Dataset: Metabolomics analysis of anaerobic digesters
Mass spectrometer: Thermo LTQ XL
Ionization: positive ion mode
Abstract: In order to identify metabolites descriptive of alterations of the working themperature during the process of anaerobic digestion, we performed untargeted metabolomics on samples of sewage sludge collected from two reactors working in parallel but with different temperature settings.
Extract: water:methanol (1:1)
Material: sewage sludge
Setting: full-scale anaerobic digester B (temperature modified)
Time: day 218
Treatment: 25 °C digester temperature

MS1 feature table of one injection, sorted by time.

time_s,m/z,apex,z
674,123.091,2.2e4,-
674,186.983,1.7e4,-
674,551.355,1.3e4,-
676,60.044,3.8e5,-
676,187.006,1.3e4,-
677,452.635,4.7e4,-
677,308.106,2.7e4,-
677,453.083,2.3e4,-
677,186.977,1.8e4,-
677,99.360,1.4e4,-
677,106.997,1.4e4,-
678,262.981,1.2e5,-
678,484.123,1.6e4,-
679,186.992,7.1e4,-
679,186.987,3.2e4,-
679,311.095,1.7e4,-
679,390.099,2.1e5,-
679,426.988,3.3e4,-
679,161.092,1.9e4,-
679,371.079,1.9e4,-
679,277.062,1.8e4,-
679,590.993,1.0e4,-
680,82.945,3.6e4,-
680,413.079,1.7e4,-
681,451.647,2.5e4,-
682,96.921,2.8e4,-
683,451.617,1.5e4,-
683,524.623,1.5e4,-
683,114.091,1.3e4,-
684,331.081,4.2e4,-
684,285.975,3.3e4,-
685,366.975,1.2e5,-
685,463.626,3.9e4,-
685,204.967,3.8e4,-
685,483.622,2.9e4,-
685,140.002,2.9e4,-
686,326.065,5.8e4,-
686,203.972,2.6e4,-
686,106.971,2.4e4,-
686,198.185,1.9e4,-
686,261.145,1.1e4,-
686,98.918,2.1e4,-
687,414.077,1.7e4,-
687,186.975,1.6e4,-
688,309.099,2.2e5,1
688,325.073,6.7e4,-
688,286.970,3.6e4,-
688,308.089,3.3e4,-
688,460.623,1.9e4,-
689,450.649,5.8e4,-
689,121.974,1.6e4,-
689,443.628,1.3e4,-
690,60.044,3.8e5,-
690,597.173,2.9e4,-
690,375.250,1.8e4,-
690,324.062,1.6e4,-
691,325.072,8.4e4,-
691,165.113,3.2e4,-
691,260.928,2.9e4,-
691,120.963,2.7e4,-
691,120.969,2.0e4,-
691,388.037,1.8e4,-
691,106.996,1.7e4,-
691,199.039,1.6e4,-
692,242.962,2.1e4,-
692,324.075,2.0e4,-
692,213.090,1.1e4,-
693,64.023,1.5e4,-
693,464.624,1.2e4,-
694,326.067,7.3e4,-
694,180.987,4.5e4,-
694,342.931,1.3e4,-
694,331.081,3.6e4,-
694,165.109,3.3e4,-
694,192.024,2.4e4,-
694,453.136,1.8e4,-
694,79.988,1.4e4,-
694,386.073,1.3e4,-
695,148.060,7.1e4,-
695,308.088,2.9e4,-
695,156.042,2.5e4,-
695,198.085,1.4e4,-
696,428.055,4.0e4,-
696,308.087,3.0e4,-
696,214.006,1.3e4,-
696,459.634,1.1e4,-
697,207.998,9.6e3,-
698,346.051,9.8e4,-
698,122.964,8.3e4,-
698,176.102,2.6e4,-
698,216.063,2.4e4,-
698,610.180,2.1e4,-
698,451.616,1.5e4,-
698,78.955,1.5e4,-
698,65.012,1.1e4,-
700,148.060,6.4e4,-
700,104.976,1.8e4,-
700,238.045,1.0e4,-
701,128.953,3.1e4,-
701,220.941,2.3e4,-
701,288.117,2.2e4,-
701,324.078,1.3e4,-
701,188.999,9.3e3,-
701,300.946,7.2e4,-
701,510.057,2.4e4,-
701,611.172,1.5e4,-
701,178.925,1.3e4,-
702,218.943,1.2e5,-
702,286.120,2.8e4,-
702,382.949,2.7e4,-
702,479.279,1.6e4,-
702,277.062,1.6e4,-
702,389.214,1.2e4,-
703,362.025,1.3e4,-
703,367.979,1.2e4,-
704,325.073,1.1e5,-
704,450.651,2.7e4,-
704,186.999,2.3e4,-
704,269.003,1.8e4,-
704,413.084,1.8e4,-
704,279.159,1.5e4,-
704,348.049,1.0e4,-
705,388.036,1.4e4,-
705,268.993,8.9e3,-
707,406.072,5.4e4,-
707,594.206,2.4e4,-
707,146.093,1.0e4,-
707,530.981,9.9e3,-
707,105.000,9.3e3,-
707,123.940,7.7e3,-
708,325.073,9.8e4,1
708,104.070,8.5e4,-
708,268.099,2.1e4,-
708,105.110,1.6e4,-
708,87.044,9.8e3,-
708,130.159,3.8e4,-
708,286.107,2.9e4,-
708,308.089,2.8e4,-
708,98.919,2.4e4,-
708,610.178,1.7e4,-
708,114.091,1.3e4,-
708,269.099,1.3e4,-
708,105.007,1.2e4,-
708,263.984,8.9e3,-
709,233.035,4.3e4,-
709,567.328,3.7e4,-
709,286.120,3.6e4,-
709,212.106,3.4e4,-
709,144.927,2.5e4,-
709,212.087,1.9e4,-
709,615.184,1.3e4,-
709,289.112,1.3e4,-
709,214.084,1.3e4,-
709,345.170,1.0e4,-
709,106.996,8.5e3,-
711,326.067,6.7e4,-
711,360.958,2.9e4,-
711,331.081,2.5e4,-
711,121.974,2.1e4,-
711,158.012,1.8e4,-
712,195.079,2.3e5,-
712,217.061,1.0e5,-
712,239.043,3.6e4,-
712,268.103,2.9e4,-
712,255.017,1.7e4,-
712,286.099,1.3e4,-
713,82.026,3.0e4,-
713,311.093,1.0e4,-
714,186.991,1.4e4,-
714,77.071,1.2e4,-
714,247.129,8.8e3,-
715,609.175,6.6e4,-
715,76.075,2.9e4,-
715,218.033,2.3e4,-
715,222.152,1.1e4,-
716,186.992,2.7e4,-
716,324.063,1.6e4,-
716,96.921,5.8e4,-
716,375.250,1.1e4,-
717,451.647,2.1e4,-
717,442.961,1.4e4,-
717,104.999,9.6e3,-
717,391.224,8.0e3,-
719,136.940,4.3e5,-
719,326.074,1.2e4,-
720,88.075,7.4e4,-
720,81.987,6.2e4,-
720,180.987,4.6e4,-
720,268.097,4.4e4,-
720,121.969,2.5e4,-
720,82.945,2.1e4,-
720,80.993,1.8e4,-
720,341.024,1.1e4,-
721,104.993,8.5e4,-
721,286.107,4.0e4,-
721,164.106,1.7e4,-
721,502.373,1.2e4,-
722,366.054,3.1e4,-
722,286.106,3.0e4,-
723,106.045,7.9e3,-
724,78.955,1.6e4,-
724,112.896,1.5e4,-
724,178.924,1.0e4,-
725,81.987,6.6e4,-
725,178.125,3.5e4,-
725,214.084,1.2e4,-
725,568.332,1.1e4,-
725,362.025,9.5e3,-
726,286.099,1.7e4,-
726,118.086,1.4e4,-
726,153.063,1.1e4,-
726,265.111,9.4e3,-
726,124.095,8.1e3,-
727,136.940,4.2e5,-
728,80.993,1.5e4,-
728,510.057,9.1e3,-
729,325.073,9.6e4,-
729,601.188,2.1e4,-
729,308.105,1.5e4,-
729,256.973,1.1e4,-
730,326.067,7.0e4,-
730,212.086,3.4e4,-
730,375.250,1.9e4,-
730,104.070,1.4e4,-
730,471.354,1.2e4,-
730,104.976,8.3e3,-
731,593.201,1.4e5,1
731,105.995,3.0e4,-
731,611.354,1.9e4,-
731,269.100,1.4e4,-
731,234.917,1.2e4,-
731,146.093,1.1e4,-
731,105.042,1.4e5,-
731,450.649,6.0e4,-
731,164.114,1.4e4,-
731,286.044,1.0e4,-
731,242.962,8.7e3,-
732,88.075,8.0e4,-
732,308.102,3.9e4,-
732,286.121,3.7e4,-
732,308.089,2.6e4,-
732,331.081,2.4e4,-
732,120.964,2.0e4,-
732,286.102,1.2e4,-
733,138.938,3.8e4,-
733,458.635,3.5e4,2
734,611.172,1.6e4,-
734,362.025,1.1e4,-
735,82.945,1.2e4,-
736,246.206,9.2e3,-
737,451.149,2.7e4,-
737,595.197,2.4e4,-
738,288.117,2.7e4,-
738,551.354,2.0e4,-
738,78.955,1.9e4,-
738,593.702,1.5e4,-
738,146.094,1.5e4,-
738,391.284,1.0e4,-
738,226.988,9.8e3,-
738,370.295,8.5e3,-
739,601.189,2.3e4,-
739,114.091,1.7e4,-
740,325.073,9.4e4,-
740,326.067,8.3e4,-
740,122.964,3.7e4,-
740,289.112,2.9e4,-
740,697.522,1.2e4,-
740,158.912,9.9e3,-
740,286.254,7.4e3,-
741,82.026,2.1e4,-
741,451.647,2.0e4,-
742,602.189,8.7e3,-
743,384.025,1.2e4,-
744,180.987,5.1e4,-
744,324.076,1.9e4,-
744,508.332,1.7e4,-
744,464.305,1.7e4,-
744,120.964,1.6e4,-
744,269.101,1.4e4,-
744,90.091,8.7e3,-
745,165.109,5.4e4,-
745,324.062,1.6e4,-
745,243.287,8.9e3,-
746,82.026,2.0e4,-
746,286.098,1.9e4,-
746,77.071,1.7e4,-
746,285.974,1.2e4,-
746,164.103,1.1e4,-
746,74.096,5.9e4,-
746,204.967,1.4e4,-
746,458.347,1.2e4,-
747,451.152,1.6e4,-
747,611.174,1.3e4,-
747,122.945,1.1e4,-
747,78.955,9.8e3,-
747,132.102,9.0e3,-
747,568.332,9.0e3,-
748,594.204,2.1e4,-
748,286.127,1.4e4,-
748,524.305,1.2e4,-
748,286.254,8.1e3,-
749,507.328,3.4e4,-
749,151.096,1.1e4,-
749,121.969,1.1e4,-
750,286.121,3.5e4,-
750,76.075,1.1e4,-
750,60.043,1.0e4,-
751,286.108,3.7e4,-
751,59.061,1.4e4,-
752,344.167,3.0e5,-
752,288.110,1.5e5,-
752,165.109,6.9e4,-
752,326.068,6.5e4,-
752,96.921,5.7e4,-
753,112.895,2.1e4,-
753,104.994,2.0e4,-
753,386.073,1.7e4,-
753,346.163,1.7e4,-
753,308.106,1.2e4,-
753,243.287,9.9e3,-
754,82.026,2.3e4,-
754,105.995,1.9e4,-
754,261.130,1.0e4,-
754,205.082,8.9e3,-
754,289.113,1.6e4,-
754,219.097,1.4e4,-
754,270.093,8.7e3,-
755,345.170,4.0e4,-
755,118.086,2.0e4,-
755,362.025,1.1e4,-
755,150.094,1.1e4,-
756,268.097,3.5e4,-
757,142.938,1.1e4,-
757,277.061,8.2e3,-
758,449.216,2.5e4,-
759,180.987,3.6e4,-
760,325.050,1.2e4,-
760,158.986,7.8e3,-
760,215.125,7.6e3,-
760,153.063,7.5e3,-
761,79.988,1.4e4,-
762,165.109,8.7e4,-
762,311.095,1.8e4,-
762,308.104,1.7e4,-
762,391.284,1.2e4,-
762,370.295,7.6e3,-
762,480.280,7.8e3,-
763,308.101,2.8e4,-
763,327.071,1.1e4,-
763,305.157,9.7e3,-
764,166.114,8.1e3,-
765,287.117,2.8e5,-
765,364.091,3.0e4,-
765,136.941,1.5e4,-
765,77.071,1.5e4,-
766,170.128,3.6e4,-
766,112.895,2.7e4,-
766,459.137,1.7e4,-
766,158.921,1.7e4,-
767,288.203,3.1e4,-
767,289.112,1.9e4,-
767,286.130,1.0e4,-
767,285.973,9.3e3,-
768,165.109,8.4e4,-
768,326.067,5.9e4,-
768,61.048,1.1e4,-
769,164.106,2.8e4,-
769,242.087,1.2e4,-
769,132.101,9.3e3,-
769,398.002,7.8e3,-
770,382.028,2.4e4,-
770,258.110,1.6e4,-
770,270.093,7.6e3,-
770,268.098,2.6e4,-
770,286.099,1.8e4,-
770,205.081,9.1e3,-
770,286.044,8.5e3,-
771,222.152,1.9e4,-
771,142.947,1.3e4,-
771,274.274,1.3e4,-
771,324.060,9.9e3,-
772,165.109,7.8e4,-
773,450.650,2.8e4,-
773,151.096,1.2e4,-
774,164.106,4.1e4,-
775,158.996,4.7e4,-
775,286.120,3.9e4,-
775,455.347,9.5e3,-
775,164.140,7.6e3,-
776,268.103,3.5e4,-
776,217.104,1.4e4,-
776,324.076,1.3e4,-
776,420.279,9.6e3,-
776,601.187,8.6e3,-
776,76.075,8.2e3,-
777,204.141,2.6e4,-
777,324.062,1.9e4,-
777,269.098,7.8e3,-
777,277.061,7.7e3,-
778,81.987,5.0e4,-
